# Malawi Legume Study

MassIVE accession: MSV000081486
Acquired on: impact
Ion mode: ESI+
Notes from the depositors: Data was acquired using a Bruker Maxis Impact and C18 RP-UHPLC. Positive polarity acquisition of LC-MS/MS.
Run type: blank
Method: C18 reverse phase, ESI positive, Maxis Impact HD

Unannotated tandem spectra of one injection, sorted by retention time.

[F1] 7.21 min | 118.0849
117.0919	5
117.9576	3
118.0420	6
118.0882	100
118.1236	11

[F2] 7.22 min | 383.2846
82.9455	48
104.0104	37
239.0161	43
246.9535	37
281.0937	48
285.1151	37
292.8727	45
315.0258	39
319.2592	37
325.2696	41
337.8651	39
365.1898	89
381.1350	37
381.3321	100

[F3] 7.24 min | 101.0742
83.0847	12
85.0348	10
89.0043	9
97.0129	14
98.0195	9
101.0725	100

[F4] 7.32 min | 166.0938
85.0452	11
124.0881	100
125.0739	6
148.0914	15
150.0693	14

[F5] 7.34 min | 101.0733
83.0857	6
98.0085	13
98.0238	10
101.0724	100

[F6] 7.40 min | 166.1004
83.0620	4
84.0431	4
93.0315	4
107.0597	5
123.0902	4
124.0882	100
125.0769	7
125.0954	15
133.0265	3
148.0880	8
149.0797	6
151.0144	5
166.1009	76

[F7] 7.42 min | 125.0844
84.0452	15
125.0858	100

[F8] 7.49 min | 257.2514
83.0866	9
89.0618	7
97.0637	6
97.1011	8
103.0796	8
117.0891	11
123.1197	6
125.0979	7
125.1330	8
131.1057	6
140.0699	6
149.1443	6
173.1625	13
257.2488	100

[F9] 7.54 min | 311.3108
99.9023	5
123.0828	4
169.0455	5
170.9693	6
172.0088	4
191.1089	5
197.8659	4
245.0470	4
258.0947	5
270.2813	100
271.2830	15
282.2031	4
309.1361	11
309.2034	5

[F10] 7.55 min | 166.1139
81.0438	3
82.0131	5
124.0552	5
124.0883	100
125.0920	17
125.9888	5
148.0843	6
151.0098	5

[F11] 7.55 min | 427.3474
83.0606	6
119.0850	9
173.9831	13
196.8710	5
264.9228	5
282.2797	5
293.9242	6
307.1993	5
358.9588	8
378.9994	6
388.7581	5
425.1470	5
425.2410	11
427.3466	100

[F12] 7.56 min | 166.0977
83.0597	3
107.0621	4
124.0898	68
125.0865	8
126.0956	4
148.0889	19
150.0945	5
166.1013	100

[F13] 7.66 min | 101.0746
83.0856	5
83.9331	6
84.0907	7
101.0721	100

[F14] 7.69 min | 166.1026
85.0417	4
124.0884	86
125.0694	4
125.0905	7
126.0677	5
148.0725	3
150.0720	3
150.9850	3
166.1014	100

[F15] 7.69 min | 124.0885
75.9484	1
83.0599	1
84.0399	1
84.9607	1
107.0620	1
119.1599	1
120.9960	1
124.0886	100

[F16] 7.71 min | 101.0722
83.0850	5
98.0108	7
101.0713	100

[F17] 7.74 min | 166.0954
83.0630	3
84.0456	7
107.0608	9
119.9801	4
124.0607	3
124.0890	100
125.0739	11
126.0188	4
126.0698	3
148.0902	7

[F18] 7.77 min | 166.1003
84.0827	3
107.0597	8
124.0890	100
125.0871	13
126.1315	3
126.8377	3
137.1101	4
148.0616	2
148.0897	8
149.0764	3
150.0866	3
166.1012	78

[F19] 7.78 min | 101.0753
83.0854	100

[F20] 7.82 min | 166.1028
81.0425	2
84.0438	4
121.0846	2
124.0886	77
125.0842	5
148.0876	8
150.0692	5
151.0130	2
166.0997	100

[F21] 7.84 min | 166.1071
97.0803	3
124.0888	100
125.0711	13
125.0907	6
147.0957	3
148.0876	8

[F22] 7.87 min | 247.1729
95.9586	8
124.0898	100
125.0895	14
143.9742	5
144.0603	5
148.0832	11
158.0146	9
165.1219	11
175.0658	7
178.9018	5
189.1062	8
206.1454	6

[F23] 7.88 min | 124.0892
83.0597	1
86.0976	1
116.9731	1
124.0885	100

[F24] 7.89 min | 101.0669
83.0865	100

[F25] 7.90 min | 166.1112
81.0482	5
105.0400	4
107.0602	3
108.0674	3
124.0892	100
125.0762	4
125.0938	4
126.0813	2
148.0869	2
149.0822	5
151.0136	3

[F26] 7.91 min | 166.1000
82.0689	2
83.0619	2
84.0456	3
101.1042	3
123.0934	2
124.0889	77
125.0743	11
126.0916	2
148.0897	6
149.0853	3
166.0994	100

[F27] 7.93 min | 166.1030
84.0446	5
84.9618	2
107.0641	3
124.0889	79
125.0731	6
125.0902	8
139.1029	2
148.0840	2
149.0877	4
150.0753	4
166.1020	100

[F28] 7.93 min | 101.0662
83.0875	100

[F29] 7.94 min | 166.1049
84.0432	2
107.0604	3
124.0574	3
124.0901	100
125.0741	17
126.0818	4
138.1070	4
148.0887	12
149.0712	4
151.0047	3

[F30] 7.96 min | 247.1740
107.9698	8
115.0790	6
124.0888	100
125.0928	24
136.9759	6
146.0796	11
165.1196	11
177.1026	7
187.1026	6
189.1099	5
190.1233	7
207.1403	9
221.1414	10
247.1759	15

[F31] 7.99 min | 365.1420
90.9790	16
132.9861	11
158.9662	12
164.9394	10
207.2139	9
208.8974	10
226.9612	7
247.2566	7
298.8662	7
305.2246	11
336.9303	10
363.0919	8
363.2141	9
365.1423	100

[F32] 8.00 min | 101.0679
83.0863	100
98.0092	73
98.1170	38
99.0100	53

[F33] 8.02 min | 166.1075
81.0475	2
84.0460	2
124.0893	100
125.0875	15
126.0748	3
127.1325	2
148.0876	8
149.0747	2
150.0714	5
150.1215	3

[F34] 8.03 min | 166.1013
75.8961	4
81.0601	3
83.0630	2
84.0429	3
99.0576	2
107.0606	2
120.0797	3
124.0883	70
125.0680	6
125.0963	3
127.0519	4
149.0881	7
151.0120	5
166.1005	100

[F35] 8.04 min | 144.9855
104.0448	8
121.9679	100
122.9738	3
123.9513	4
127.0410	3
129.0363	4
131.9648	10
144.9832	28

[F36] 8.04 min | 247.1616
87.9782	5
107.0641	6
124.0883	100
125.0857	14
162.9140	7
163.0263	6
165.1152	10
182.9672	4
189.1192	5
190.1002	12
190.1400	5
204.1205	4
206.1451	11
234.1166	6

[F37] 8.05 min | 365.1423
90.9776	9
101.0596	6
158.9656	8
162.9674	8
168.0439	8
184.8948	9
186.8812	6
226.9556	8
236.9993	6
262.8532	6
322.0318	6
347.1834	7
363.1920	7
365.1434	100

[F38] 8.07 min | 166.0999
81.0458	4
82.0240	3
84.0435	3
122.0685	2
124.0893	100
125.0724	11
125.0877	13
125.9813	2
126.0846	4
148.0903	5
149.0728	2
150.0693	4
166.1006	81

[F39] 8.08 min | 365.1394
82.9468	8
99.0461	9
158.9722	17
163.0819	8
169.0322	12
184.8990	8
205.0376	8
226.9520	14
258.1742	9
275.1933	11
305.1466	8
363.1620	9
363.1885	9
365.1420	100

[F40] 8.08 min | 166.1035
107.9690	3
124.0895	100
124.1639	2
126.1360	2
150.0585	3
166.1007	92

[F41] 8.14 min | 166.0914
81.0418	6
83.0611	5
84.0427	2
102.0562	3
104.9370	3
107.0137	3
108.0652	3
111.0797	2
124.0435	4
124.0899	100
125.0780	7
148.0795	4
148.0985	5
149.0721	3

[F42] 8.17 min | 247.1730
105.0665	8
107.0642	9
124.0885	100
125.0900	29
148.0889	9
165.0780	5
165.1169	7
206.1733	5
219.0812	6
247.1742	14

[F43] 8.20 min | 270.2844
124.0897	7
125.0995	5
135.0914	3
163.2098	4
184.8888	6
186.0872	4
189.1049	4
211.0960	6
212.1218	4
230.1470	13
231.1274	5
234.0280	5
251.0299	6
270.2851	100

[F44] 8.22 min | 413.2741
105.0758	6
107.9718	9
160.9503	6
189.0144	10
189.1217	7
217.0872	8
218.8868	6
277.9058	6
301.1512	6
349.3493	7
379.3217	6
395.3960	6
411.2128	6
413.2732	100

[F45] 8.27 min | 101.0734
100.0780	12
100.1122	12
101.0724	100

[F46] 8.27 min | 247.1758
80.9495	6
107.9701	12
120.9926	5
124.0900	100
136.1138	6
148.0670	4
165.1180	11
178.9883	7
188.0854	5
203.0951	7
206.0145	5
206.1408	22
227.0725	4
240.8764	4

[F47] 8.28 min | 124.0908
83.0623	4
107.0644	1
124.0888	100

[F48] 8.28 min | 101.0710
100.0772	3
100.1142	17
100.9527	4
101.0482	4
101.0729	100

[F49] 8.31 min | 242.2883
98.0974	11
121.0775	8
167.0855	5
184.8917	7
195.0344	8
196.1120	5
218.9750	7
221.0138	5
225.0536	5
240.1145	6
242.2866	100

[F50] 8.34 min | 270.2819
85.1061	7
139.0752	7
148.0865	5
149.0726	7
184.8989	6
185.1111	5
210.0998	5
229.1132	5
229.2231	5
230.1416	13
230.1713	6
231.1311	7
268.1568	5
270.2835	100

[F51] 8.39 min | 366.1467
87.0615	100
91.9853	58
100.1128	71
111.1073	68
125.0958	58
148.0476	79
168.8601	55
185.8911	63
197.1108	63
252.8431	61
252.8775	95
269.8749	53
282.0641	50
335.9696	63

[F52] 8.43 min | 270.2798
85.1025	26
168.0474	24
178.1071	18
184.8923	25
189.1135	26
229.1453	24
230.1417	100
231.1313	45
239.1369	15
240.9225	19
246.0388	21
253.1533	19

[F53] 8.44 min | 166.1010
83.0629	1
84.0463	1
107.0649	4
121.0643	2
123.0942	3
124.0904	62
125.0735	7
125.0958	5
127.0920	1
148.0883	4
149.0645	2
166.1020	100

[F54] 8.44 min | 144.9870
104.0457	20
121.9418	6
121.9693	100
122.9734	5
123.9650	13
124.0928	6
131.9648	25
135.9689	4
144.9866	48

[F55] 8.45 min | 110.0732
79.0018	23
97.0077	53
106.0168	98
110.0741	100

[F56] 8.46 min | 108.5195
80.9419	58
92.0557	100

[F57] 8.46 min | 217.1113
80.9503	16
82.9473	7
160.0973	6
171.0964	6
174.1011	5
175.1310	6
198.9618	5
217.1087	100

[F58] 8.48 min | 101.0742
83.0860	11
101.0725	100

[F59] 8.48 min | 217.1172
80.9497	83
82.9432	49
90.9770	100
107.0632	49
121.0925	47
172.0190	45
174.9617	92
175.0990	98
201.0744	30

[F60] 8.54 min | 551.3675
81.0314	7
87.0432	21
109.0651	8
117.0924	7
136.0098	8
177.1098	7
235.1602	8
291.2204	8
298.3463	12
351.2324	8
404.7541	9
413.2078	7
434.1838	8
551.3650	100

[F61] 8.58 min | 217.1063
80.9465	24
82.9430	5
148.9362	4
174.1079	4
192.9890	5
217.1042	100

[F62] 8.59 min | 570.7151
115.0688	14
117.0941	31
137.0608	13
184.8898	27
186.1279	46
247.8196	13
300.2890	16
342.7757	14
347.8033	13
375.9416	14
567.3528	24
568.0939	15
568.5889	20
570.7198	100

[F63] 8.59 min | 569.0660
148.0907	67
157.1004	84
184.8884	100
215.1723	65
226.9475	96
252.8809	65
282.2847	65
284.2971	59
285.8099	88
344.1145	69
352.8013	90
362.9282	92
371.2335	69
457.8354	59

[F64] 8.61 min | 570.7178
81.0328	12
126.0271	6
184.8893	6
186.1274	11
194.1287	6
231.1756	6
233.1761	8
244.1729	6
247.8291	12
260.1823	6
273.1834	12
317.8766	7
371.2403	12
570.7202	100

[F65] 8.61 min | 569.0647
81.0307	100
87.0445	53
157.1220	66
175.1311	100
176.1331	59
184.8711	56
215.1460	61
226.9488	61
228.8141	100
257.1328	59
291.2147	67
362.9241	62
563.2226	58
567.3792	62

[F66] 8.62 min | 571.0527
117.0921	14
157.1020	9
184.8896	13
186.1244	8
215.1461	11
227.8824	5
228.8241	7
229.1438	9
244.1609	14
349.2782	5
369.9156	5
568.4062	6
569.4101	5
571.0549	100

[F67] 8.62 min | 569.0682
117.0914	70
175.1328	44
186.1224	100
226.9540	78
244.1193	47
251.2213	67
252.8764	38
282.0581	55
294.9469	40
305.8860	40
310.3209	49
352.8011	51
371.2364	41
507.9448	42

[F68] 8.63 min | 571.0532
81.0299	11
81.0693	6
117.0909	18
186.1255	7
233.1758	4
247.8275	7
291.2029	5
302.2104	9
371.2404	5
487.3340	4
553.3622	5
554.8700	4
568.4371	4
571.0543	100

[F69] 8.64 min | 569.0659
81.0326	97
157.1220	35
176.1345	39
186.1267	100
215.1408	47
233.1766	44
244.1625	56
266.2988	38
282.2635	47
313.1969	59
389.9055	46
403.2393	44
430.9212	48
563.3970	86

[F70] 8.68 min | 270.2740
85.0844	83
85.1040	65
105.0022	100
124.0874	86
168.0374	83
173.0789	76
189.1134	83
211.0394	62
230.1395	62
231.1196	76

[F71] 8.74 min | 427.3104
80.9446	9
90.9772	33
158.9638	9
184.8889	20
209.0771	9
223.0863	9
225.0563	10
227.0320	8
295.1288	12
358.0662	9
380.3156	10
425.1713	10
425.2099	10
427.3059	100

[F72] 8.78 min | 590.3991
81.0309	15
99.0772	4
117.0964	4
175.1322	8
215.1220	4
215.1470	9
226.9484	5
252.8805	6
587.4889	7
587.5502	92
588.3959	8
588.4875	4
588.5540	49
590.3987	100

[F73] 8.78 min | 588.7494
80.9490	19
81.0327	41
90.9774	22
162.9092	21
175.1355	35
186.1223	100
226.9505	19
244.1652	40
286.8667	22
302.2124	48
311.8539	23
433.9942	24
505.3339	31
586.3865	23

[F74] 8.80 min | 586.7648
81.0315	61
117.0909	100
118.0980	27
175.1338	55
186.1251	73
214.1391	22
244.1669	27
248.1768	22
267.8525	22
302.2113	23
305.8724	22
357.8654	21
371.2462	26
380.7527	26

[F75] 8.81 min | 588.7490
81.0305	44
99.0812	30
115.0760	28
117.0909	87
152.0121	39
175.1319	64
186.1246	100
215.1438	43
233.1722	50
248.1690	26
302.2069	44
447.3121	26
563.3221	25
577.6094	31

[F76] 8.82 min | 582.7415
81.0314	46
117.0902	100
184.8903	34
186.1223	26
195.9720	30
215.1422	36
244.1626	21
263.9580	19
285.2070	23
303.2123	33
342.2396	24
429.2772	29
448.3150	21
487.3401	23

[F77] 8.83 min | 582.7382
81.0316	49
115.0751	55
117.0916	100
175.1353	62
184.8898	87
186.1260	99
204.1778	40
228.8149	35
233.1786	36
244.1623	69
273.1909	48
273.6963	78
295.8849	38
331.2318	46

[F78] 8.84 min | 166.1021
83.0591	4
84.0451	10
107.0608	8
122.0686	3
123.0817	3
124.0881	100
124.1128	3
125.0819	8
128.9098	3
148.0865	16
150.0623	2
151.0132	2

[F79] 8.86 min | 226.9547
81.0406	6
90.9762	100
108.0564	6
115.9627	6
148.0932	8
158.9565	7
162.0648	5
209.1040	6

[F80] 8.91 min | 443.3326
80.9538	12
90.9758	7
107.9653	8
148.9339	8
173.9900	6
184.8829	12
203.1214	7
278.1378	7
316.9589	7
356.1812	8
400.2453	7
441.2663	6
441.3137	7
443.3322	100

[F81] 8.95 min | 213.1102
127.1321	72
130.0675	56
141.0844	62
152.0070	100
170.0283	51
173.0801	69
174.0786	69

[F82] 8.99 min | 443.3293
101.0596	7
105.0008	6
139.0337	8
163.9538	6
195.9719	13
204.9868	6
241.0419	7
295.8917	6
331.9367	7
333.1389	7
380.2725	8
399.2390	29
441.3166	9
443.3332	100

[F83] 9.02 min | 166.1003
83.0627	2
84.0449	3
84.0668	1
107.0630	2
108.0654	1
124.0869	62
125.0873	7
126.0682	2
137.0701	1
137.1062	1
148.0845	7
149.0746	3
151.0121	2
166.0969	100

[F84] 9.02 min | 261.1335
90.9756	54
126.0242	100
133.9875	29
135.9608	49
136.0835	90
145.0684	41
163.0772	47
176.0754	54
189.1015	29
191.1645	47
193.0117	56
203.0947	29
221.1511	34

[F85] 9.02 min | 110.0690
97.0082	27
110.0725	100

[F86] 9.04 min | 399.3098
184.8908	53
203.0643	7
226.9579	10
284.8136	10
310.8490	10
326.1029	9
331.0857	7
334.9670	9
338.9194	10
383.4684	10
397.1875	9
397.2859	17
397.3241	10
399.3113	100

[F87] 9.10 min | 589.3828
195.9700	2
200.1158	2
226.9517	2
295.8625	2
494.8957	2
586.9099	2
587.4601	4
587.5477	100

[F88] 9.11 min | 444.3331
106.9494	16
107.9701	17
130.9711	18
152.0068	32
177.0439	16
218.9176	23
220.0819	22
226.9495	29
266.0122	25
285.1364	22
378.1835	17
383.9016	18
399.2078	17
444.3383	100

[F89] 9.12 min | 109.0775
93.0422	4
109.0755	100

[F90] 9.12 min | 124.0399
83.0609	100
124.0418	31

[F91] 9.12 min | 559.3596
158.9654	86
166.0870	33
184.8912	64
195.9636	44
203.1391	47
226.9543	38
248.8772	34
252.8732	31
261.1650	28
284.8201	32
295.8940	41
352.7978	100
552.7404	31
557.4307	46
